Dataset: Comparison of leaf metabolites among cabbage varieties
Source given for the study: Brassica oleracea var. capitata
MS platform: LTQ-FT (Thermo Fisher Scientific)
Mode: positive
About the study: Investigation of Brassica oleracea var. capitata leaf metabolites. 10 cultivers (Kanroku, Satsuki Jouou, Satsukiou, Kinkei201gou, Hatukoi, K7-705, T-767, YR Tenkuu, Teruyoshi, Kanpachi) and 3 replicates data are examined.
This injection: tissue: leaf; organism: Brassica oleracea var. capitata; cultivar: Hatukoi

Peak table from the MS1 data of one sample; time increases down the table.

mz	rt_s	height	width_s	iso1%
1120.649	2521	8.6e3	27	-
377.048	2521	8.1e3	24	-
308.000	2523	3.1e4	50	-
309.997	2523	2.1e4	43	-
711.483	2523	1.5e4	34	-
1164.648	2523	1.0e4	29	-
381.035	2525	4.4e4	31	-
1123.718	2525	2.1e4	40	70
327.271	2525	1.5e4	11	-
341.250	2525	7.9e3	9	-
266.232	2527	3.0e4	24	-
339.345	2527	1.5e4	15	-
551.853	2528	2.0e4	129	-
1118.793	2528	1.0e4	50	-
707.493	2528	9.8e3	56	-
376.021	2528	9.6e3	7	-
810.957	2528	8.4e3	20	-
469.353	2530	4.6e4	73	-
762.528	2530	2.2e4	46	-
933.635	2530	1.2e4	75	-
728.487	2530	9.0e3	25	-
266.232	2532	3.7e4	26	-
778.524	2532	2.7e4	72	-
779.503	2534	1.6e4	81	-
835.490	2536	1.1e4	37	-
1140.580	2536	8.1e3	39	-
709.496	2538	2.1e4	22	-
612.289	2538	1.4e4	27	-
1102.617	2538	1.2e4	50	-
480.308	2539	3.4e4	12	-
818.915	2539	1.5e4	24	-
1146.755	2539	1.3e4	39	-
659.464	2539	1.2e4	32	-
380.038	2541	2.5e4	7	-
235.036	2541	1.9e4	14	-
591.499	2541	1.4e4	54	-
700.499	2541	9.2e3	13	-
726.524	2541	8.8e3	9	-
745.502	2543	4.5e4	377	-
327.271	2543	1.8e4	22	-
834.477	2543	8.9e3	40	-
596.476	2545	1.2e4	25	-
731.461	2545	1.1e4	33	-
758.570	2547	1.7e4	49	-
376.021	2547	1.4e4	24	-
377.047	2547	8.7e3	31	-
1134.745	2548	1.3e4	19	-
724.457	2548	1.2e4	112	-
710.500	2548	1.0e4	43	-
1316.742	2548	9.6e3	55	-
725.478	2548	9.5e3	24	-
583.415	2550	6.2e4	15	52
338.341	2550	3.1e4	9	-
709.447	2550	2.5e4	479	-
609.269	2552	2.8e4	47	-
778.523	2552	2.6e4	26	47
753.551	2552	1.6e4	11	-
725.462	2552	9.3e3	17	-
698.483	2556	1.1e4	20	-
714.506	2558	1.3e4	13	-
711.512	2558	1.1e4	50	-
1120.657	2558	7.7e3	31	-
555.175	2560	1.3e4	17	-
932.631	2562	2.0e4	54	-
709.496	2562	2.0e4	47	-
1101.633	2562	1.3e4	42	61
378.018	2562	1.2e4	26	-
266.233	2564	3.1e4	28	-
327.271	2564	2.0e4	21	-
253.086	2564	1.8e4	44	-
686.454	2564	1.1e4	72	-
540.593	2564	1.0e4	132	77
551.329	2564	7.7e3	17	-
376.021	2565	9.7e3	24	-
708.485	2565	8.2e3	24	-
1103.703	2567	4.7e4	1466	-
266.233	2567	2.4e4	5	-
702.474	2567	1.3e4	39	-
849.549	2567	1.3e4	60	-
728.509	2567	1.2e4	15	-
377.048	2567	9.5e3	22	-
685.466	2569	1.3e4	22	-
382.036	2569	7.6e3	13	-
622.274	2571	1.7e4	45	-
674.482	2571	9.3e3	13	-
747.517	2571	8.5e3	13	-
819.415	2573	8.8e3	13	-
522.355	2575	3.9e4	15	-
253.086	2575	1.7e4	17	-
707.449	2575	1.2e4	28	-
1139.572	2575	8.7e3	21	-
338.342	2576	2.0e4	9	-
378.018	2576	1.4e4	17	-
308.000	2578	2.8e4	17	-
381.027	2578	7.7e3	11	-
1318.757	2580	1.7e4	81	-
725.476	2580	1.1e4	19	-
596.475	2580	1.1e4	36	-
759.573	2580	9.2e3	23	-
1101.767	2580	8.7e3	49	90
